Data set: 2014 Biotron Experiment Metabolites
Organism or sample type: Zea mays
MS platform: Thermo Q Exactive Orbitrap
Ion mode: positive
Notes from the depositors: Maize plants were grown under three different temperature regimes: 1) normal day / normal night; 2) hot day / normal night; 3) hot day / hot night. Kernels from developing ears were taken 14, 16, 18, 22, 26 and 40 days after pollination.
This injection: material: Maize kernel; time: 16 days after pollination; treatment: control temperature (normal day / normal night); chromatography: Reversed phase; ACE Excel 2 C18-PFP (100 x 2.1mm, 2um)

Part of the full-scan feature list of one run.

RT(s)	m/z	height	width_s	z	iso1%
2	83.0501	9.7e4	1	-	-
2	123.1093	1.2e5	2	-	-
3	135.1138	1.8e5	3	-	-
3	161.1346	1.3e5	2	-	-
3	122.0593	1.3e6	3	-	-
3	71.0375	6.3e5	3	-	-
3	135.0464	2.6e5	2	-	-
3	94.0341	1.4e5	2	-	-
3	149.0442	1.1e5	3	-	-
3	163.0826	1.0e5	1	-	-
3	83.0504	1.0e5	3	-	-
3	137.0796	9.3e4	3	-	-
3	177.1091	9.3e5	2	-	-
3	200.0931	2.1e5	2	-	-
3	148.0827	2.0e5	2	-	-
3	148.0743	1.9e5	2	-	-
3	94.0731	1.1e5	3	-	-
3	131.0483	9.1e4	3	-	-
4	97.0770	1.6e6	1	-	-
4	166.1091	1.1e6	2	-	-
4	113.0716	1.0e6	1	-	-
4	177.0889	9.7e5	1	-	-
4	121.0514	9.0e5	1	-	-
4	124.0513	8.2e5	1	-	-
4	140.0826	8.2e5	1	-	-
4	138.0669	7.7e5	1	-	-
4	96.0565	7.6e5	1	-	-
4	167.0933	6.9e5	1	-	-
4	89.0354	5.2e5	1	-	-
4	115.0508	4.5e5	23	-	-
4	75.0562	4.5e5	4	-	-
4	123.0937	3.3e5	2	-	-
4	124.0238	1.3e6	2	-	-
4	74.0974	5.3e5	2	-	-
5	105.0437	1.5e6	2	-	-
5	213.9835	2.0e5	2	-	-
5	153.9938	1.4e6	2	-	-
5	222.0167	1.3e6	2	-	-
5	183.9826	1.2e6	2	-	-
5	228.0077	1.2e6	2	-	-
5	137.9879	1.2e6	2	-	-
5	140.9961	1.1e6	2	-	-
5	142.9592	1.0e6	2	-	-
5	201.9913	1.0e6	2	-	-
5	112.9674	9.0e5	2	-	-
5	155.9910	8.0e5	2	-	-
5	185.9836	7.5e5	2	-	-
5	188.9790	7.1e5	2	-	-
5	163.9914	6.6e5	2	-	-
5	108.0159	5.5e5	2	-	-
5	105.5204	5.3e5	2	-	-
5	209.9466	5.2e5	2	-	-
5	120.0254	4.7e5	2	-	-
5	223.0153	4.4e5	2	-	-
5	118.0285	4.2e5	2	-	-
5	91.0092	4.1e5	2	-	-
5	87.0048	3.2e5	2	-	-
5	113.5190	2.5e5	2	-	-
5	234.9567	1.4e6	2	-	-
5	276.8970	7.9e5	1	-	-
5	304.8920	5.3e5	1	-	-
5	172.9568	5.1e5	2	-	-
5	138.4955	4.9e5	2	-	-
5	167.9987	4.5e5	2	-	-
5	267.9017	2.8e5	1	-	-
5	101.5095	2.7e5	2	-	-
5	118.5276	2.4e5	1	-	-
5	104.0712	2.2e5	14	-	-
5	145.9546	1.6e5	1	-	-
5	152.4785	1.6e5	1	-	-
5	193.5048	1.5e5	1	-	-
6	195.9939	1.3e6	2	-	-
6	282.9105	5.1e5	1	-	-
6	130.9668	4.5e5	4	-	-
6	143.0399	4.1e5	5	-	-
6	124.0397	2.9e5	2	-	-
6	123.0558	2.7e5	20	-	-
6	126.9725	2.6e5	2	-	-
6	72.0453	2.0e5	5	-	-
6	227.9829	2.0e5	2	-	-
6	197.9930	1.5e5	2	-	-
6	196.9935	1.3e5	1	-	-
6	193.9891	1.1e5	32	-	-
6	169.9980	1.1e5	2	-	-
6	162.9984	1.4e6	4	-	-
6	126.0553	4.0e5	16	-	-
6	165.9830	3.8e5	2	-	-
6	172.9774	3.7e5	7	-	-
6	178.9910	3.5e5	4	-	-
6	100.0764	3.3e5	20	-	-
6	190.9932	3.1e5	4	-	-
6	218.9844	2.4e5	5	-	-
6	164.9944	2.3e5	4	-	-
6	129.0550	2.2e5	2	-	-
6	127.0506	2.0e5	17	-	-
6	80.0503	1.8e5	11	-	-
6	217.9987	1.7e5	5	-	-
6	124.0510	1.6e5	21	-	-
6	96.0451	1.6e5	13	-	-
6	190.0035	1.6e5	10	-	-
6	108.0236	1.5e5	2	-	-
6	126.0918	1.3e5	18	-	-
6	128.1073	1.3e5	18	-	-
6	204.0869	1.3e5	4	-	-
6	186.0764	1.3e5	9	-	-
6	161.0031	1.2e5	5	-	-
6	130.5095	9.3e4	2	-	-
6	168.0658	8.7e4	7	-	-
6	84.0452	2.8e5	19	-	-
6	135.0556	1.5e5	35	-	-
6	136.0759	1.1e5	15	-	-
6	162.0021	1.0e5	5	-	-
7	118.0502	1.4e5	2	-	-
7	109.0767	9.5e4	15	-	-
7	97.0404	2.8e5	29	-	-
7	110.0718	1.1e5	14	-	-
8	94.0658	3.7e5	20	-	-
8	193.9739	2.5e5	7	-	-
8	181.0089	1.2e5	12	-	-
8	104.1075	1.3e6	36	1	6
8	86.0608	5.3e5	34	-	-
8	108.0450	2.4e5	15	-	-
8	93.0221	2.2e5	6	-	-
8	110.0606	1.8e5	24	-	-
8	92.5230	1.5e5	12	-	-
8	97.0655	2.4e5	18	-	-
8	226.9513	1.6e5	32	-	-
9	124.0397	2.6e5	34	-	-
9	120.0449	1.3e5	8	-	-
9	165.0417	1.3e5	18	-	-
9	163.0459	2.6e5	14	-	-
9	255.9443	1.2e5	9	-	-
9	136.0396	9.4e4	23	-	-
9	102.0919	6.2e5	28	-	-
9	111.0445	4.4e5	33	-	-
9	91.0282	4.2e5	33	-	-
9	138.0553	1.1e5	5	-	-
10	101.0604	1.6e6	16	1	6
10	120.0561	1.1e5	36	-	-
10	125.0350	8.9e4	9	-	-
10	128.0709	3.1e5	33	-	-
10	121.0653	1.4e5	13	-	-
10	83.0499	1.2e5	21	-	-
10	149.0304	8.9e4	11	-	-
10	185.0234	5.6e5	14	1	5
10	176.9719	5.3e5	34	-	-
10	90.0557	3.8e5	25	-	-
10	99.0811	2.7e5	18	-	-
10	82.5379	2.1e5	10	-	-
10	118.0503	1.9e5	29	-	-
11	113.0602	7.6e5	29	1	5
11	143.1069	6.0e5	26	-	-
11	85.0656	2.6e5	19	-	-
11	76.0402	2.2e5	37	-	-
11	199.9967	9.0e4	29	-	-
11	129.0914	9.9e5	19	1	7
11	111.0810	3.4e5	24	-	-
11	88.0400	1.9e5	35	-	-
11	97.9921	1.5e5	32	-	-
11	109.1017	1.5e5	34	-	-
11	81.0707	1.1e5	23	-	-
12	131.0707	1.7e5	33	-	-
12	132.0040	1.7e5	33	-	-
12	155.0705	1.1e5	33	-	-
12	130.0083	1.6e5	32	-	-
12	158.0030	2.7e5	36	-	-
12	153.0911	1.1e5	34	-	-
13	87.0449	5.2e5	26	-	-
13	90.9773	4.8e5	32	-	-
13	127.0757	4.5e5	32	-	-
13	125.0965	3.4e5	31	-	-
13	113.0967	2.5e5	21	-	-
13	127.1122	2.5e5	27	-	-
13	94.0061	1.5e5	23	-	-
13	114.0555	5.0e5	34	-	-
13	141.0913	3.3e5	35	-	-
13	100.0334	2.1e5	32	-	-
13	139.1120	1.3e5	35	-	-
13	95.0863	9.7e4	26	-	-
13	99.0448	5.4e5	33	-	-
14	85.0292	5.7e5	22	-	-
14	108.5370	3.0e5	18	-	-
14	142.9483	9.1e4	31	-	-
14	104.0348	2.8e5	34	-	-
14	119.0608	1.9e5	35	-	-
14	88.0764	1.0e6	37	-	-
14	119.0820	7.1e5	21	1	4
14	220.9346	1.9e5	30	-	-
15	120.0240	2.5e5	3	-	-
15	141.0548	1.8e5	36	-	-
15	195.9683	1.2e5	30	-	-
15	171.1017	1.0e5	31	-	-
16	139.0756	1.8e5	35	-	-
16	104.5239	1.2e5	29	-	-
16	157.1226	2.2e5	33	-	-
16	152.9474	3.3e5	31	-	-
17	128.0457	1.5e5	2	-	-
17	130.0501	1.4e5	34	-	-
18	157.9930	3.2e5	29	-	-
18	177.9799	2.8e5	28	-	-
